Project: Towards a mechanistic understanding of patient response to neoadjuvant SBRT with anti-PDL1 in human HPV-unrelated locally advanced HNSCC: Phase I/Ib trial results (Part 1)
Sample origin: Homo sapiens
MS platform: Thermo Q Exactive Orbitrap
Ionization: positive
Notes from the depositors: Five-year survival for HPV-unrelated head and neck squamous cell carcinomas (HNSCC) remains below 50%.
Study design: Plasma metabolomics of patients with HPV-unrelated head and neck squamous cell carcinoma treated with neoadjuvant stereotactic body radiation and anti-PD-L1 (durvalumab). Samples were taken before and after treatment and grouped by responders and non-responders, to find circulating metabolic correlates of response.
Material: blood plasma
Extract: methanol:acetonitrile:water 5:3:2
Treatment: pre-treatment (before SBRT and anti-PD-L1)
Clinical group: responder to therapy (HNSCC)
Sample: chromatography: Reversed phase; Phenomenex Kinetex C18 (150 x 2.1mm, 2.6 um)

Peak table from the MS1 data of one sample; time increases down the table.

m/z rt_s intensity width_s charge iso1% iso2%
669.175 174 1.1e4 4 - - -
213.983 174 9.7e3 5 - - -
108.064 175 1.0e4 4 - - -
157.080 175 9.2e3 2 - - -
137.095 175 8.9e3 3 - - -
282.279 176 3.3e4 3 - - -
113.060 176 3.4e4 4 - - -
109.102 176 1.2e4 4 - - -
356.070 176 1.1e4 3 - - -
168.066 176 9.2e3 3 - - -
181.085 176 9.1e3 4 - - -
123.043 176 9.1e3 3 - - -
122.035 176 8.8e3 3 - - -
83.487 176 1.7e4 4 - - -
86.037 176 1.3e4 22 - - -
90.092 176 1.2e4 4 - - -
145.985 176 9.7e3 7 - - -
139.158 176 8.8e3 3 - - -
117.022 176 7.9e3 3 - - -
170.096 177 1.2e4 8 - - -
469.389 177 4.3e4 3 - - -
522.355 177 3.1e4 2 - - -
772.583 177 1.6e4 4 - - -
223.988 177 1.6e4 17 - - -
121.975 177 1.3e4 4 - - -
100.113 177 1.1e4 3 - - -
297.242 177 9.7e3 7 - - -
243.099 178 1.0e4 3 - - -
164.118 178 7.9e3 4 - - -
106.053 178 1.3e4 3 - - -
118.065 178 1.3e4 6 - - -
135.075 178 1.1e4 3 - - -
84.058 179 2.1e5 4 - - -
123.056 179 2.0e5 29 - - -
196.119 179 1.8e4 17 - - -
154.093 179 1.4e4 9 - - -
217.096 179 1.4e4 6 - - -
72.058 179 1.2e4 7 - - -
269.211 179 1.1e4 19 - - -
229.120 179 1.0e4 8 - - -
120.056 179 2.3e5 15 - - -
115.051 179 1.6e5 17 - - -
99.020 179 1.9e4 12 - - -
595.156 179 1.5e4 12 - - -
101.048 179 1.5e4 12 - - -
129.055 179 1.4e4 11 - - -
134.045 179 1.4e4 5 - - -
122.035 179 1.3e4 7 - - -
197.067 179 1.3e4 16 - - -
178.072 179 1.3e4 16 - - -
127.074 179 1.2e4 15 - - -
155.118 179 1.1e4 5 - - -
92.038 179 9.9e3 7 - - -
100.087 179 9.3e3 2 - - -
102.068 179 8.9e3 7 - - -
99.043 179 8.3e3 6 - - -
766.573 180 1.4e4 9 - - -
240.232 180 1.4e4 5 - - -
180.124 180 1.2e4 14 - - -
158.081 180 1.1e4 3 - - -
151.087 180 1.1e4 9 - - -
268.263 180 1.1e4 6 - - -
137.107 180 9.4e3 3 - - -
226.180 180 4.1e4 2 - - -
322.078 180 1.6e4 15 - - -
374.098 180 1.3e4 21 - - -
206.140 180 1.2e4 4 - - -
156.066 180 1.1e4 10 - - -
130.098 180 1.1e4 12 - - -
113.060 181 4.4e4 4 - - -
805.554 181 3.1e4 9 - - -
830.565 181 2.1e4 7 - - -
215.104 181 1.6e4 11 - - -
152.071 181 1.5e4 12 - - -
150.077 181 1.5e4 5 - - -
227.154 181 1.4e4 16 - - -
145.097 181 1.3e4 11 - - -
103.956 181 1.2e4 29 - - -
133.076 181 1.1e4 8 - - -
148.051 181 9.8e3 5 - - -
369.351 181 6.1e4 4 - - -
146.118 181 6.0e4 4 - - -
789.617 181 1.4e4 4 - - -
796.524 181 1.2e4 3 - - -
797.585 181 1.1e4 4 - - -
126.103 182 1.9e5 16 - - -
228.232 182 1.6e4 4 - - -
110.080 182 1.3e4 9 - - -
155.056 182 1.2e4 7 - - -
121.040 182 1.1e4 8 - - -
85.048 182 1.8e4 10 - - -
85.029 182 1.5e4 23 - - -
167.931 182 1.4e4 11 - - -
194.104 182 1.3e4 3 - - -
112.040 183 1.3e4 19 - - -
231.135 183 1.1e4 5 - - -
536.165 183 4.0e4 7 1 51 33
115.076 183 1.3e4 7 - - -
555.176 183 1.4e4 5 - - -
181.085 183 1.2e4 5 - - -
89.035 183 1.1e4 4 - - -
153.127 183 1.0e4 3 - - -
228.196 184 6.3e4 2 - - -
244.191 184 3.1e4 4 - - -
209.154 184 2.0e4 3 - - -
100.113 184 1.4e4 6 - - -
99.069 184 1.1e4 3 - - -
110.522 184 1.2e4 3 - - -
166.081 184 1.0e4 4 - - -
113.060 184 3.6e4 5 - - -
97.053 184 2.4e4 13 - - -
234.098 184 1.7e4 5 - - -
123.069 184 1.2e4 4 - - -
175.094 184 8.7e3 2 - - -
83.082 185 2.5e4 6 - - -
557.095 185 1.7e4 7 - - -
137.107 186 1.0e4 4 - - -
334.310 186 1.9e4 2 - - -
838.509 186 1.7e4 2 - - -
796.523 186 1.5e4 2 - - -
86.037 186 1.3e4 2 - - -
122.097 186 1.9e4 10 - - -
356.070 186 1.6e4 3 - - -
103.956 186 1.2e4 6 - - -
97.053 187 2.6e4 3 - - -
82.639 187 2.6e4 13 - - -
164.093 187 1.7e4 18 - - -
97.060 187 1.4e4 3 - - -
82.639 187 3.2e4 4 - - -
83.486 187 3.0e4 10 - - -
106.053 188 9.7e3 6 - - -
628.194 188 5.7e4 4 1 59 47
119.082 188 2.0e4 8 - - -
194.104 188 1.6e4 3 - - -
269.211 188 1.6e4 9 - - -
248.059 188 1.6e4 9 - - -
86.037 188 1.5e4 5 - - -
206.067 188 1.5e4 4 - - -
147.078 188 1.5e4 29 - - -
228.232 188 1.4e4 5 - - -
114.030 188 1.4e4 5 - - -
131.534 188 1.3e4 7 - - -
147.079 189 3.2e4 5 - - -
391.284 189 1.2e4 2 - - -
166.080 189 1.2e4 6 - - -
366.373 189 2.9e4 4 - - -
145.097 189 1.6e4 4 - - -
259.130 189 1.4e4 2 - - -
537.149 189 3.8e4 5 - - -
155.118 189 1.6e4 3 - - -
522.355 189 1.4e4 4 - - -
89.507 189 1.3e4 7 - - -
168.065 189 1.3e4 3 - - -
167.082 190 1.4e4 3 - - -
161.078 190 2.3e4 10 - - -
96.922 190 2.1e4 8 - - -
108.081 190 1.6e4 7 - - -
97.053 191 2.5e4 3 - - -
86.084 191 1.7e4 6 - - -
103.087 191 1.7e4 12 - - -
132.066 191 1.4e4 2 - - -
113.060 191 5.4e4 5 - - -
117.022 191 2.3e4 7 - - -
138.055 191 2.2e4 19 - - -
175.061 191 1.5e4 5 - - -
83.081 192 2.5e4 8 - - -
223.988 192 1.7e4 12 - - -
146.081 192 1.4e4 12 - - -
217.096 193 1.5e4 8 - - -
129.055 193 1.4e4 8 - - -
150.103 193 2.1e5 2 - - -
153.113 193 1.6e5 6 - - -
129.102 193 6.6e4 2 - - -
164.118 193 4.3e4 2 - - -
127.123 193 2.3e4 3 - - -
206.140 193 2.2e4 5 - - -
191.129 193 2.1e4 6 - - -
121.040 193 1.9e4 10 - - -
156.113 193 1.9e4 6 - - -
595.156 193 1.8e4 3 - - -
168.077 193 1.1e5 38 - - -
97.053 193 4.2e4 3 - - -
118.070 193 3.9e4 32 - - -
171.076 193 3.3e4 34 - - -
122.035 193 2.2e4 9 - - -
134.045 193 2.0e4 11 - - -
76.059 193 1.9e4 13 - - -
154.093 193 1.8e4 5 - - -
152.070 193 1.8e4 7 - - -
85.048 193 1.8e4 8 - - -
136.070 193 1.7e4 6 - - -
90.092 193 1.6e4 8 - - -
130.050 194 2.9e5 22 - - -
111.056 194 2.6e5 21 - - -
238.130 194 2.2e5 58 - - -
113.060 194 5.2e4 8 - - -
219.107 194 3.3e4 34 - - -
124.059 194 2.7e4 4 - - -
215.128 194 2.4e4 11 - - -
86.037 194 2.1e4 8 - - -
